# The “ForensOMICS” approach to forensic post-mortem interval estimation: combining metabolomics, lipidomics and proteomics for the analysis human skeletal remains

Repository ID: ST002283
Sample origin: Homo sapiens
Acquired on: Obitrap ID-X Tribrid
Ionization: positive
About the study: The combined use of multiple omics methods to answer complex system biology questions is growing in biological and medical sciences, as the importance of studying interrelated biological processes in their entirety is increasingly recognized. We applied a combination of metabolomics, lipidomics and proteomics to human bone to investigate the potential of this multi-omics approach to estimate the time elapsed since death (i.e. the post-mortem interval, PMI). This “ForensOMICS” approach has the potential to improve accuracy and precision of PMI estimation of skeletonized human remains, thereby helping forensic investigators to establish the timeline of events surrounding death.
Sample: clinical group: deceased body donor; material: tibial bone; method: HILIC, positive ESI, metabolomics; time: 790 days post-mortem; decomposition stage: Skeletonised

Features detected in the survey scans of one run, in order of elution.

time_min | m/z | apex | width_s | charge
1.77 | 472.3687 | 1.4e5 | 3 | -
1.77 | 360.2375 | 1.1e5 | 4 | -
1.77 | 356.2788 | 1.1e5 | 5 | -
1.77 | 598.4512 | 1.1e5 | 6 | -
1.78 | 321.2410 | 2.6e5 | 4 | -
1.78 | 747.0257 | 2.6e5 | 7 | -
1.78 | 352.3050 | 2.5e5 | 5 | -
1.78 | 335.2781 | 2.1e5 | 5 | -
1.78 | 909.6463 | 2.1e5 | 5 | -
1.78 | 554.4239 | 1.9e5 | 5 | -
1.78 | 802.6232 | 1.8e5 | 8 | -
1.78 | 364.2814 | 1.7e5 | 4 | -
1.78 | 473.3437 | 1.4e5 | 3 | -
1.78 | 414.3215 | 1.3e5 | 5 | -
1.78 | 458.3485 | 1.2e5 | 4 | -
1.78 | 289.2728 | 1.1e5 | 5 | -
1.79 | 396.3313 | 2.6e5 | 4 | -
1.80 | 488.3579 | 2.8e5 | 5 | -
1.80 | 577.7419 | 2.4e5 | 3 | -
1.80 | 953.6709 | 1.6e5 | 3 | -
1.80 | 324.2735 | 1.2e5 | 2 | -
1.81 | 710.4953 | 3.0e5 | 5 | 2
1.81 | 368.2639 | 2.0e5 | 2 | -
1.81 | 275.1997 | 1.6e5 | 6 | -
1.81 | 533.7166 | 1.6e5 | 6 | 3
1.81 | 177.1127 | 1.6e5 | 3 | -
1.81 | 952.5762 | 1.4e5 | 4 | -
1.81 | 313.2358 | 1.2e5 | 5 | -
1.81 | 546.3988 | 1.1e5 | 3 | -
1.81 | 100.6340 | 9.7e4 | 5 | -
1.82 | 415.2110 | 3.3e5 | 4 | -
1.82 | 628.4613 | 3.2e5 | 6 | 1
1.82 | 314.2681 | 3.1e5 | 5 | -
1.82 | 279.2309 | 3.0e5 | 10 | -
1.82 | 173.1530 | 2.9e5 | 4 | -
1.82 | 295.2258 | 2.6e5 | 9 | -
1.82 | 250.2085 | 2.4e5 | 3 | -
1.82 | 335.2188 | 2.4e5 | 5 | -
1.82 | 672.4881 | 2.3e5 | 6 | -
1.82 | 337.2348 | 2.3e5 | 6 | -
1.82 | 475.8658 | 2.2e5 | 2 | -
1.82 | 777.5403 | 2.2e5 | 3 | -
1.82 | 328.2836 | 2.1e5 | 5 | -
1.82 | 754.5209 | 2.1e5 | 5 | 2
1.82 | 732.5079 | 2.1e5 | 7 | -
1.82 | 440.3573 | 1.9e5 | 6 | -
1.82 | 277.2363 | 1.9e5 | 3 | -
1.82 | 294.2630 | 1.8e5 | 3 | -
1.82 | 158.1534 | 1.5e5 | 4 | -
1.82 | 514.4206 | 1.5e5 | 3 | -
1.82 | 454.3727 | 1.4e5 | 2 | -
1.82 | 110.3044 | 1.3e5 | 7 | -
1.82 | 110.3065 | 1.3e5 | 6 | -
1.82 | 636.7782 | 1.0e5 | 5 | -
1.82 | 100.6323 | 9.3e4 | 5 | -
1.83 | 297.2414 | 3.4e5 | 6 | -
1.83 | 576.4097 | 2.6e5 | 5 | -
1.83 | 716.4345 | 2.4e5 | 6 | -
1.83 | 277.2154 | 2.4e5 | 11 | -
1.83 | 760.4607 | 2.4e5 | 5 | -
1.83 | 100.5207 | 2.4e5 | 5 | -
1.83 | 848.5135 | 2.4e5 | 7 | -
1.83 | 804.6019 | 2.3e5 | 5 | -
1.83 | 804.4869 | 2.3e5 | 4 | 1
1.83 | 100.5227 | 2.2e5 | 6 | -
1.83 | 460.2689 | 2.2e5 | 3 | -
1.83 | 716.5140 | 2.0e5 | 5 | 1
1.83 | 664.4598 | 1.8e5 | 5 | -
1.83 | 836.0857 | 1.8e5 | 9 | -
1.83 | 857.5969 | 1.4e5 | 5 | -
1.83 | 498.4151 | 1.3e5 | 3 | -
1.83 | 749.5372 | 1.3e5 | 4 | -
1.83 | 105.5241 | 9.4e4 | 4 | -
1.84 | 760.5769 | 3.4e5 | 6 | 1
1.84 | 747.5650 | 3.0e5 | 3 | -
1.84 | 620.4353 | 2.7e5 | 5 | -
1.84 | 105.4125 | 2.3e5 | 6 | -
1.84 | 607.4560 | 2.2e5 | 3 | -
1.84 | 790.5486 | 2.2e5 | 6 | 2
1.84 | 461.3634 | 2.2e5 | 5 | -
1.84 | 235.1898 | 2.1e5 | 4 | -
1.84 | 892.5405 | 1.9e5 | 3 | -
1.84 | 105.4146 | 1.9e5 | 6 | -
1.84 | 358.2404 | 1.6e5 | 2 | -
1.84 | 568.3465 | 1.6e5 | 4 | -
1.84 | 236.1635 | 1.4e5 | 4 | -
1.84 | 107.1899 | 1.2e5 | 4 | -
1.84 | 110.4161 | 1.1e5 | 4 | -
1.84 | 105.5260 | 1.1e5 | 4 | -
1.84 | 120.0903 | 9.6e4 | 5 | -
1.85 | 592.7521 | 1.7e5 | 2 | -
1.86 | 494.8109 | 2.8e5 | 6 | -
1.86 | 673.4943 | 2.7e5 | 4 | -
1.86 | 805.6063 | 2.2e5 | 3 | -
1.86 | 848.6269 | 1.9e5 | 6 | -
1.86 | 612.3732 | 1.6e5 | 3 | -
1.86 | 936.5661 | 1.4e5 | 6 | -
1.86 | 892.6558 | 1.3e5 | 4 | -
1.86 | 102.2981 | 9.7e4 | 5 | -
1.86 | 115.1962 | 9.6e4 | 7 | -
1.86 | 102.2999 | 9.2e4 | 6 | -
1.87 | 647.4692 | 2.5e5 | 3 | -
1.87 | 507.3945 | 2.2e5 | 6 | -
1.87 | 543.3957 | 2.2e5 | 5 | -
1.88 | 214.1795 | 2.6e5 | 5 | -
1.88 | 388.2542 | 1.2e5 | 4 | -
1.88 | 115.1984 | 1.2e5 | 7 | -
1.89 | 253.1428 | 1.0e5 | 6 | -
1.90 | 675.4731 | 3.1e5 | 3 | -
1.90 | 700.4255 | 3.1e5 | 4 | -
1.90 | 477.3574 | 3.0e5 | 7 | -
1.90 | 607.9583 | 2.9e5 | 4 | -
1.90 | 771.5513 | 2.7e5 | 6 | -
1.90 | 461.3477 | 2.7e5 | 8 | -
1.90 | 656.3990 | 2.6e5 | 5 | -
1.90 | 330.2090 | 2.5e5 | 6 | -
1.90 | 142.8573 | 1.5e5 | 4 | -
1.90 | 120.0879 | 1.1e5 | 7 | -
1.91 | 148.3600 | 1.1e5 | 4 | -
1.92 | 151.0959 | 2.8e5 | 5 | -
1.94 | 519.0413 | 2.8e5 | 5 | -
1.94 | 133.0854 | 2.7e5 | 3 | -
1.94 | 311.2208 | 2.3e5 | 8 | -
1.96 | 801.0607 | 2.4e5 | 4 | -
1.97 | 159.3689 | 1.4e5 | 4 | -
1.99 | 608.0969 | 3.4e5 | 2 | -
1.99 | 694.9936 | 3.4e5 | 5 | -
1.99 | 258.2056 | 3.0e5 | 4 | -
1.99 | 622.4389 | 2.9e5 | 9 | -
1.99 | 652.4719 | 2.3e5 | 3 | -
1.99 | 175.8751 | 2.1e5 | 3 | -
2.01 | 441.3684 | 2.3e5 | 4 | -
2.01 | 627.4345 | 2.1e5 | 5 | -
2.02 | 887.6092 | 1.1e5 | 5 | -
2.03 | 199.1799 | 2.8e5 | 10 | -
2.03 | 216.1950 | 2.3e5 | 5 | -
2.03 | 181.3825 | 1.8e5 | 3 | -
2.03 | 181.3786 | 1.4e5 | 3 | -
2.06 | 544.3318 | 1.7e5 | 4 | -
2.06 | 702.9934 | 3.4e5 | 6 | -
2.07 | 904.6902 | 2.2e5 | 6 | -
2.07 | 504.0228 | 2.0e5 | 3 | -
2.08 | 327.0072 | 1.2e5 | 4 | -
2.09 | 827.5854 | 3.3e5 | 4 | 2
2.09 | 557.3469 | 3.2e5 | 2 | -
2.09 | 215.1247 | 3.1e5 | 8 | -
2.09 | 550.4178 | 2.3e5 | 9 | -
2.09 | 329.0040 | 2.2e5 | 3 | -
2.09 | 564.3569 | 1.9e5 | 3 | -
2.09 | 128.0702 | 1.5e5 | 6 | -
2.10 | 558.0624 | 3.4e5 | 4 | -
2.10 | 256.1899 | 1.4e5 | 3 | -
2.11 | 223.1534 | 1.1e5 | 6 | -
2.12 | 556.4038 | 2.0e5 | 2 | -
2.13 | 600.4295 | 2.8e5 | 4 | -
2.13 | 849.5926 | 1.9e5 | 3 | -
2.14 | 193.1427 | 2.6e5 | 4 | -
2.14 | 250.1428 | 1.9e5 | 3 | -
2.14 | 216.1586 | 1.7e5 | 5 | -
2.14 | 102.0909 | 5.7e4 | 6 | -
2.15 | 616.4298 | 3.3e5 | 4 | -
2.15 | 230.1742 | 3.1e5 | 3 | -
2.15 | 529.7041 | 2.6e5 | 3 | -
2.15 | 199.1070 | 1.8e5 | 3 | -
2.15 | 252.1562 | 1.5e5 | 4 | -
2.15 | 377.2169 | 1.2e5 | 3 | -
2.16 | 562.7234 | 2.8e5 | 6 | -
2.16 | 221.1375 | 2.8e5 | 3 | -
2.16 | 592.0733 | 2.7e5 | 3 | -
2.16 | 577.3991 | 1.9e5 | 4 | -
2.16 | 100.1799 | 1.6e5 | 4 | -
2.16 | 100.1817 | 1.5e5 | 4 | -
2.16 | 515.3641 | 1.5e5 | 3 | -
2.16 | 102.7377 | 7.3e4 | 3 | -
2.17 | 544.3796 | 2.9e5 | 3 | 3
2.17 | 281.1948 | 2.9e5 | 4 | -
2.17 | 785.5397 | 2.9e5 | 5 | 2
2.17 | 764.0281 | 2.8e5 | 5 | -
2.17 | 601.7565 | 2.8e5 | 4 | 3
2.17 | 666.9709 | 2.7e5 | 3 | -
2.17 | 328.1857 | 2.7e5 | 3 | -
2.17 | 829.5654 | 2.6e5 | 3 | 2
2.17 | 644.4557 | 2.6e5 | 3 | 2
2.17 | 839.5200 | 2.5e5 | 3 | -
2.17 | 295.1509 | 2.4e5 | 4 | -
2.17 | 505.8899 | 2.3e5 | 34 | -
2.17 | 367.2091 | 1.7e5 | 3 | -
2.17 | 103.0749 | 1.6e5 | 4 | -
2.17 | 100.2357 | 1.5e5 | 4 | -
2.17 | 894.1254 | 1.4e5 | 5 | -
2.17 | 102.6815 | 1.4e5 | 3 | -
2.17 | 100.2374 | 1.3e5 | 4 | -
2.17 | 222.1116 | 1.3e5 | 3 | -
2.17 | 102.6276 | 1.3e5 | 2 | -
2.17 | 102.6258 | 1.2e5 | 3 | -
2.17 | 102.6834 | 1.2e5 | 4 | -
2.18 | 353.2290 | 2.1e5 | 5 | -
2.18 | 324.2134 | 1.5e5 | 2 | -
2.18 | 348.2735 | 1.5e5 | 3 | -
2.18 | 393.2244 | 1.3e5 | 4 | -
